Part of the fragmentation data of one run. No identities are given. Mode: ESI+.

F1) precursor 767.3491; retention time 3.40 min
- MINOR: 211.1263,356.2081,373.7497,444.2746,446.4650,455.7292,469.9764,512.3671,519.1357,642.2640,671.7048,708.0513
- MODERATE: 315.0383,343.1649,385.1741,386.1770,521.1929,622.0262
- MAJOR: 519.1997,520.2054,765.3359,767.3477

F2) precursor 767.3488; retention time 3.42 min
- MINOR: 307.1465,310.1097,440.4135,461.9319,501.1754,502.1801,591.3116,689.5043,763.3358
- MODERATE: 211.1243,344.1721,371.8762,386.1717,440.9453,455.4904,642.2746,643.2789
- MAJOR: 343.1663,519.1965,520.1950,765.3364,767.3486

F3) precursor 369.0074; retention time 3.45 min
- MAJOR: 120.9662,169.0346,225.1788,231.1278,244.8959,245.9333,247.9279,260.1061,262.1435,268.9773,280.8994,291.0950,338.7038,338.9957,339.2197,341.1255,343.3417,345.1131,348.7383,349.0255,353.2079,358.0145

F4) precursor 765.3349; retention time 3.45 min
- MODERATE: 229.8620,242.9251,255.1958,306.0204,344.1670,345.1733,454.4795,470.0974,482.6753,490.4933,503.9181,508.5751,521.2017,552.1234,589.2982,637.2461,644.8322,698.5469
- MAJOR: 343.1655,519.1971,520.1959,765.3349

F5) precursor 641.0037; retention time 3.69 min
- MODERATE: 112.0379,115.0568,126.0554,195.0583,246.1053,275.1083,282.0645,344.1877,394.9045,477.5757,550.8486,552.8437,557.1448,562.0299,590.0413
- MAJOR: 258.9506,269.0306,550.9531,602.0359,622.0120,639.2802,641.0038

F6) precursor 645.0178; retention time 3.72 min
- MAJOR: 169.0999,214.0678,217.1208,315.1299,325.1073,331.0955,331.8171,339.2221,376.1440,412.9486,441.1076,445.1126,455.9950,482.8043,578.8859,583.9858,585.1498,586.4509,602.0251,641.3487,642.0290,645.0208

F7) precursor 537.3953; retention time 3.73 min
- MAJOR: 134.0604,179.0241,200.1290,201.0049,209.0948,227.0965,262.1060,266.9396,275.9211,319.2426,337.2477,370.6622,373.0961,394.9634,415.3276,447.3482,451.0857,469.9061,483.3568,501.3690,513.4453,519.3736

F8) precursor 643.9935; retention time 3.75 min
- MODERATE: 147.9530,212.9153,242.8734,247.9953,268.9668,287.9834,334.9243,337.1350,404.1791,535.4276,540.8333,571.0106,613.4050,626.1132,626.8113,642.0006
- MAJOR: 316.2095,460.5237,597.2769,602.0242,603.0236,641.0066

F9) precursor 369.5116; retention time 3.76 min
- MAJOR: 131.9529,144.0473,191.9518,196.0826,212.9116,233.1725,247.9304,265.9453,274.9363,297.9943,304.2346,307.9791,320.2149,330.0255,339.2185,345.0675,348.6678,350.0109,351.9622,358.8572,359.2520,360.0132

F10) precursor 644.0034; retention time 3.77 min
- MINOR: 171.0711,206.9653,257.1026,266.1267,268.9818,306.9800,341.1454,426.8610,435.9884,477.8725,481.0114,499.2301,545.4949,604.0345,623.2662,641.3787
- MODERATE: 272.9881,503.0536,602.0275,641.0038,641.5106
- MAJOR: 644.0120

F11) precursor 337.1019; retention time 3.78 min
- MINOR: 219.0305,219.9743,225.1103,244.0860,252.9504,271.9176,281.1884,291.0994,309.1193,323.3440,330.9154
- MODERATE: 109.1040,124.0772,212.0379,213.0376,227.0808,231.1009,321.1040,321.1292,324.1446,328.1135
- MAJOR: 337.1038

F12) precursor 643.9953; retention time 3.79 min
- MAJOR: 162.0884,215.1221,217.0379,231.1301,316.1154,325.2241,338.9903,355.2363,356.1522,439.8854,511.8382,533.3481,533.9559,581.2946,602.0315,609.3225,622.0288,628.8910,640.9803,641.0084,641.5001,641.9937

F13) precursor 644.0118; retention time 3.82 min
- MODERATE: 240.0883,256.0204,300.1403,351.9634,371.9696,386.7026,432.8787,434.1041,438.0260,455.9870,489.5122,522.2255,524.3402,533.6682,539.9956,546.4349,555.0832,585.0220,598.5773
- MAJOR: 602.0270,641.0000,644.0161

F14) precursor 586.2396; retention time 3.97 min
- MODERATE: 117.0717,257.1873,297.1122,311.9317,321.7871,325.1620,344.1656,345.2095,351.0320,355.2607,373.2589,384.9788,407.7702,429.2060,454.0491,466.2257,527.2015,533.2255,545.1990,558.0328,582.8314
- MAJOR: 343.1634

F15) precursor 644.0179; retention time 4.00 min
- MODERATE: 119.0858,131.0849,155.1215,164.0523,252.1432,274.1068,290.9310,357.8094,523.0728,527.1960,528.2155,546.1957,564.2216,568.7070,597.0035,598.5247,601.9809,622.0300,642.2596
- MAJOR: 602.0244,641.0027,644.0102

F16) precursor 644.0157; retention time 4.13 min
- MODERATE: 99.9910,126.0199,130.0637,219.0849,220.0495,236.9296,262.1045,282.1045,392.0775,396.9745,438.9765,468.7790,477.1604,503.2751,529.0524,543.5918,562.0008,616.5441,640.9324,641.0042,641.1256
- MAJOR: 644.0117

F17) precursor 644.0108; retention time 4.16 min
- MINOR: 140.0691,322.9745,431.3146,483.2364,563.2622,597.2144
- MODERATE: 120.0635,204.0895,213.1617,248.0459,274.0575,378.9930,413.3115,421.1498,449.0791,500.2421,534.8612,535.8068,602.0255,626.7513,641.0112
- MAJOR: 644.0116

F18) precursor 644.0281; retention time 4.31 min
- MAJOR: 250.8370,297.1214,321.1892,325.3374,337.9757,399.1124,447.8813,463.0824,520.9908,537.6933,543.0128,566.5117,566.7421,573.2277,576.7480,601.1761,602.0253,605.2676,639.0124,641.0111,641.4988,642.0050

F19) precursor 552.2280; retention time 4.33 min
- MODERATE: 161.1324,190.9502,241.0798,269.1028,272.9890,349.0653,417.2255,472.3573,494.2003,495.1942,498.3401,527.1857,531.2245
- MAJOR: 395.2208,413.2370,414.2456,431.2481,493.1968,511.2005,512.2034,529.2163,530.2158

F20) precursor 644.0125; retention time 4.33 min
- MODERATE: 141.9815,162.9188,171.1224,194.9830,204.9671,247.9029,288.9923,291.0216,355.6509,362.8719,443.1623,460.6714,481.2745,517.6624,576.2797,582.0166,591.6125,603.3173,621.1851,641.0804
- MAJOR: 641.0062,644.0110

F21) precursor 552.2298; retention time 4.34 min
- MINOR: 81.0738,154.9388,269.1002,349.0475,397.2252,413.1635
- MODERATE: 161.1319,201.1663,233.0831,396.2307,414.2388,449.2475,494.1978,512.2028,531.2233
- MAJOR: 395.2244,413.2330,431.2406,493.1944,511.2061,529.2119,530.2204

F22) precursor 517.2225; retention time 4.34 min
- MODERATE: 121.0281,162.1118,178.0910,181.1004,213.9759,235.8420,272.0882,355.1921,357.2714,358.1436,385.1067,392.9024,398.3426,414.4766,453.1924,479.2186,486.6679,487.5697,497.8932,508.6531
- MAJOR: 142.9383,517.2162

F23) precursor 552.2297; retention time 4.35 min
- MINOR: 201.1620,233.0918,263.0927,272.9986,277.1179,288.0956,412.3283,429.2259,432.2549
- MODERATE: 396.2286,494.2013,512.2030,531.2144,547.2173
- MAJOR: 395.2241,413.2361,414.2381,431.2452,493.1928,511.2045,529.2125,530.2145

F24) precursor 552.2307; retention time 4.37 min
- MINOR: 269.1026,403.1076,432.2487,449.2581,450.2614,495.2003,529.1357,552.2252
- MODERATE: 201.1613,395.2263,396.2307,414.2370,431.2448,493.1938,494.1928,512.2036,513.1953,531.2162
- MAJOR: 413.2328,511.2005,529.2123,530.2162

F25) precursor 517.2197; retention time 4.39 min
- MODERATE: 81.0707,139.1116,147.1141,160.9466,162.1103,171.1142,172.9394,192.8987,290.0180,321.1793,327.1453,339.2214,347.0706,358.2703,372.9891,425.0058,457.9679,461.8220,469.1706,514.3012
- MAJOR: 142.9379,517.2178

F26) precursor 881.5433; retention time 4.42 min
- MODERATE: 207.1421,227.1400,295.2177,313.2122,337.2473,343.2607,356.2630,357.2786,391.2786,391.3272,392.2708,403.3354,410.2915,559.2070,586.2249,622.0203,735.8485,784.6057
- MAJOR: 355.2611,373.2705,374.2774,409.2970

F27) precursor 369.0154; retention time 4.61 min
- MAJOR: 163.0731,225.1661,227.1427,229.9133,239.1762,246.9278,264.9291,269.9986,303.2438,309.9505,311.8238,311.9138,312.9922,322.9348,326.9405,328.9939,334.0618,342.2360,348.9959,351.0157,367.2024,369.0164

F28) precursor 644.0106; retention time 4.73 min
- MODERATE: 181.9559,196.0426,200.0210,204.0767,206.0764,268.0377,285.0683,286.0363,421.9797,427.2541,477.1101,494.1012,513.0745,569.0920,591.5368,602.0272,604.3602,606.3082,634.2102,641.3109,641.9858
- MAJOR: 644.0062

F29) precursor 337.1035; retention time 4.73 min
- MINOR: 116.0420,135.0071,185.1066,247.0085,289.9704,290.9105,295.1241,301.2024,309.8771,327.0985,329.1613,330.9242,331.1889
- MODERATE: 97.9853,180.1029,188.8588,190.0758,267.0986,316.1443,318.1844,331.2223
- MAJOR: 337.1038

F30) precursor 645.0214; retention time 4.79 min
- MAJOR: 119.0037,240.1318,249.1665,261.0359,269.2101,299.0081,313.2058,377.2104,425.6817,449.9867,478.1097,490.5621,555.3124,562.5846,579.1980,589.9733,597.9604,602.0204,606.5459,610.3354,622.0406,626.0192

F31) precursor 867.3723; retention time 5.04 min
- MODERATE: 155.0018,191.0052,214.1253,252.9499,296.7856,300.9768,301.0192,304.9810,348.8754,437.1889,453.1099,454.1697,455.1617,465.1910,483.9052,507.1293,522.9495,581.1370,616.0060,679.0870,747.2783
- MAJOR: 453.1616

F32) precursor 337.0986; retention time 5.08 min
- MINOR: 179.0347,185.8885,224.9391,252.8658,292.9608,296.1162,331.2113
- MODERATE: 89.0661,179.0664,197.0476,212.8249,215.0459,248.9220,276.2365,326.9861,335.2255
- MAJOR: 337.1031

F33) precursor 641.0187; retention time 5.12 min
- MAJOR: 83.0207,112.9938,166.0945,209.9794,210.1094,246.9492,309.0376,312.0971,353.9479,387.4741,397.0409,516.1804,536.4518,566.6791,576.9694,580.7845,593.3987,599.0067,604.2447,604.6067,619.0014,633.4995

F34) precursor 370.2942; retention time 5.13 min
- MAJOR: 85.0291,136.0058,167.0565,185.9460,229.9143,246.0542,246.9204,247.9342,262.9826,288.1592,290.9303,290.9902,297.9172,300.0045,307.9897,316.9902,331.9549,338.2354,348.0153,349.0044,350.0097,368.2877

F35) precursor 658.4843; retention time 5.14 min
- MODERATE: 173.1183,214.1101,230.0471,251.1846,267.1322,294.8422,328.0517,407.3117,449.2591,493.2490,535.2894,541.9919,552.1144,555.5092,592.4490,593.3126,612.6346,627.7545,641.0010
- MAJOR: 117.0912,175.1322,233.1756

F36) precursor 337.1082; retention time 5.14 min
- MAJOR: 96.0899,136.0754,137.0247,169.0630,189.0442,192.0740,217.0833,256.9776,274.9162,275.1105,278.9571,278.9973,292.2398,294.9228,295.6822,312.9117,316.1440,327.0406,330.9200,331.2042,332.2164,335.2497

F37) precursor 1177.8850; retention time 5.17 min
- MINOR: 339.2669,359.2853,787.6006
- MODERATE: 375.2876,786.5984
- MAJOR: 357.2774,358.2803,785.5932

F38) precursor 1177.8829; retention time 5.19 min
- MINOR: 181.1229,195.1328
- MODERATE: 359.2838,375.2868,786.5966,787.6005
- MAJOR: 357.2784,358.2800,785.5950

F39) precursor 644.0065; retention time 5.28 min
- MINOR: 130.0832,386.8927,488.9238,531.2938,538.9816,541.2133,610.4647,641.5074
- MODERATE: 106.0545,183.0074,207.0437,285.1692,318.9260,402.0398,413.0984,447.2335,507.9906,544.6145,558.3519,595.3702,640.9982
- MAJOR: 644.0120

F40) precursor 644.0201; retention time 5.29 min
- MAJOR: 121.0324,168.0313,205.0502,251.1992,264.9710,274.0778,284.9800,290.0826,325.2832,330.0564,358.9707,373.9518,403.9706,541.2604,543.0157,559.3088,571.9708,593.2146,602.0032,618.8715,625.1876,641.5044

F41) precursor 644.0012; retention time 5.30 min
- MODERATE: 84.0447,131.9723,146.1034,173.0256,190.9869,236.2375,264.2661,269.9691,292.1013,309.0527,377.1536,382.9177,490.7528,494.1527,494.8379,556.8460,579.9559,583.9701,602.0227,609.8563,642.2783
- MAJOR: 644.0109

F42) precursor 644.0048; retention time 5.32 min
- MODERATE: 145.0282,149.1349,272.8951,318.8206,318.8578,319.0240,327.2693,373.0745,473.9813,481.4265,487.2920,497.1299,519.6832,529.5051,602.0245,605.0271,631.1039,635.5792,636.0654,641.3779,641.4783
- MAJOR: 644.0128

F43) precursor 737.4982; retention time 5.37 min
- MODERATE: 86.0970,135.0404,158.9046,257.0947,293.9540,294.9622,376.8853,417.2467,458.5006,478.8751,518.1036,543.5357,550.4617,562.9907,588.6262,622.0402,622.3175,676.2817,683.1345,691.1166,694.0157
- MAJOR: 737.5068

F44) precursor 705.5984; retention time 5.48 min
- MODERATE: 75.0009,83.0225,125.0042,230.9549,313.2112,353.8749,513.2832,514.1534,526.9924,547.0458,564.9161,566.5047,638.0537,645.0178,657.5688,674.3137,680.2574,703.5817
- MAJOR: 184.0725,566.5507,644.0218,705.5909

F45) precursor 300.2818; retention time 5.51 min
- MINOR: 97.1019,197.0259,253.2651,282.3374,285.2856
- MODERATE: 83.0868,252.2679,254.2772,264.2682,284.2816,300.2852
- MAJOR: 282.2784,283.2802

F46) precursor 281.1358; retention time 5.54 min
- MAJOR: 80.9533,81.0722,84.9629,97.0681,109.1026,111.1216,116.9613,133.0656,135.1175,149.0177,187.0689,213.0287,215.9954,235.9555,237.0289,252.0760,253.2678,259.1144,264.2730,279.1976,281.1336

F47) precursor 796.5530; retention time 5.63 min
- MODERATE: 138.0581,142.9409,313.2987,335.0529,410.0538,414.0725,421.1626,449.3586,481.7837,540.5020,590.6154,684.6482,692.0752,726.9363,731.9517,735.3380,748.9965,750.1611,791.0136
- MAJOR: 538.5179,729.9491,796.5508

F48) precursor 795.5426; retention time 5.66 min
- MINOR: 114.9159,117.0908,157.1313,166.0791,208.8832,230.9328,241.9262,247.9638,350.2318,468.9602,534.3754,534.5336,538.5349,641.0020,693.0019,729.9177,737.5551,744.7974,780.0008,786.8325
- MODERATE: 332.8952
- MAJOR: 795.5463

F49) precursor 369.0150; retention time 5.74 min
- MAJOR: 85.0306,97.1053,100.9628,116.0793,117.9928,144.1005,161.9840,172.9617,188.9190,227.8865,227.9232,241.9355,247.9381,249.8682,291.2189,298.0042,299.9906,301.2923,313.2321,335.0784,361.9047,369.0157

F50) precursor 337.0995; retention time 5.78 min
- MINOR: 74.9316
- MODERATE: 99.0435,116.9660,164.9307,214.1006,239.8723,250.9272,253.9725,260.9296,294.9950,308.2981,314.0102,321.1299,332.2106,334.8439,335.2901
- MAJOR: 337.1041

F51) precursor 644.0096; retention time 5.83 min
- MODERATE: 137.9208,147.1176,190.9543,207.0066,245.0800,274.7772,281.0419,310.7856,313.2833,317.0617,522.2711,539.2567,540.0137,540.2643,541.2698,552.1492,557.1810,580.3097,598.3100,640.3942
- MAJOR: 557.2809,644.0107

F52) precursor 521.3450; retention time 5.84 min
- MINOR: 81.0364,185.0683,380.1760,468.1049,510.6716,512.5289
- MODERATE: 125.0000,337.2734,450.0052,502.3248,503.3243
- MAJOR: 104.1083,184.0726,521.3439

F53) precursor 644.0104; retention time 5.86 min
- MODERATE: 119.0859,122.1068,155.0013,164.9222,225.0134,280.0298,281.0364,358.8204,459.2564,464.7745,481.5721,489.0352,539.2693,552.4108,552.6951,575.3072,616.3196,638.9216,641.5336,642.4543
- MAJOR: 317.0573,644.0114

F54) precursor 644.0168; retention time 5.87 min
- MODERATE: 155.0207,183.0040,190.9366,214.8628,225.0182,229.1939,274.0902,280.1514,281.0461,313.2699,319.0742,372.7685,443.2574,461.4771,502.2403,539.2607,548.8450,569.9576,616.3171,622.1866
- MAJOR: 317.0598,644.0079

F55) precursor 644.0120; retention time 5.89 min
- MODERATE: 98.9894,109.0312,127.0347,184.9917,190.9529,195.9222,204.8911,206.9982,319.0555,370.8835,404.0798,435.9952,444.9940,513.2132,514.2877,557.2802,569.0686,579.0215,601.9832
- MAJOR: 173.0265,317.0654,644.0109

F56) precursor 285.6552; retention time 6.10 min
- MAJOR: 101.0639,104.1077,109.1039,112.9914,118.9195,124.9953,139.0038,150.0409,154.9399,162.9497,166.0676,167.1378,184.0703,190.9486,228.9750,231.9775,244.1429,245.1445,246.9903,266.1405,275.1497,277.1540

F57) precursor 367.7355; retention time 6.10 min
- MODERATE: 81.0740,210.0891,229.0732,236.9860,239.1327,247.9280,258.1388,293.1560,294.1615,304.3002,316.1791,327.1892,358.2032
- MAJOR: 167.0480,184.0684,198.9608,254.9964,268.1447,275.1521,277.1490,286.1492,297.1650

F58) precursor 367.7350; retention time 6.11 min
- MODERATE: 209.1814,348.6675
- MAJOR: 111.1155,112.9921,161.1375,163.0194,169.0413,184.0705,228.9763,240.0921,253.9321,267.7301,268.1510,275.1479,276.8625,277.1553,285.1353,286.1560,303.1439,318.9584,330.4052,361.0676

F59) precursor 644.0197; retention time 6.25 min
- MODERATE: 117.0525,136.9195,138.1017,167.0412,170.0813,206.0941,222.9572,228.9704,247.0794,283.0534,303.1888,339.2243,369.1595,369.2064,378.8719,418.8263,506.6739,597.4020,597.4470,598.4081,634.3869
- MAJOR: 644.0121

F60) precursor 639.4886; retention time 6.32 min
- MINOR: 235.1387,245.1433,267.0624,322.0858,322.2109,351.1071,358.7565,381.2543,398.2151,425.2378
- MODERATE: 228.9748,321.2089,337.1078,341.2222,359.2274,376.2464
- MAJOR: 339.2206,340.2244,357.2294,358.2343,375.2388,639.4877

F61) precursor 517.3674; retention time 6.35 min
- MODERATE: 86.0924,98.9866,104.1091,105.0695,162.9452,180.1003,269.1472,326.8650,353.8748,366.0052,385.2280,386.3587,399.2497,405.1786,416.2458,459.2298,494.7329,499.6966,499.7697,515.3198
- MAJOR: 184.0715,517.3734

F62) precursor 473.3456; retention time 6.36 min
- MODERATE: 123.1146,131.0689,133.1028,161.0196,165.0937,165.9643,175.0217,175.1369,200.0155,218.9274,221.9884,254.7678,267.0580,285.8033,305.1503,336.9486,361.2892,381.7878,384.9090,437.2533,439.3011
- MAJOR: 473.3471

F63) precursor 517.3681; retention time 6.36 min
- MODERATE: 86.0699,124.9968,128.9547,235.0945,241.0940,339.2943,343.1122,387.4727,459.2579,460.2539,460.8532,464.3010,467.1917,479.2454,491.1385,495.6612,504.3582,508.0367,515.3213
- MAJOR: 104.1081,184.0744,517.3728

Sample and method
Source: Homo sapiens
Instrument: impact
Preparation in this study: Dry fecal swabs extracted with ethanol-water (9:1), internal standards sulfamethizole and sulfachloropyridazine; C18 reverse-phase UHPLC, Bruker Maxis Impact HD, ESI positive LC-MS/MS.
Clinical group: healthy
Time: day 0
Method: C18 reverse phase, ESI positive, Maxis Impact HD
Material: feces
Extract: ethanol-water (9:1)
Dataset: Malawi Legume Study
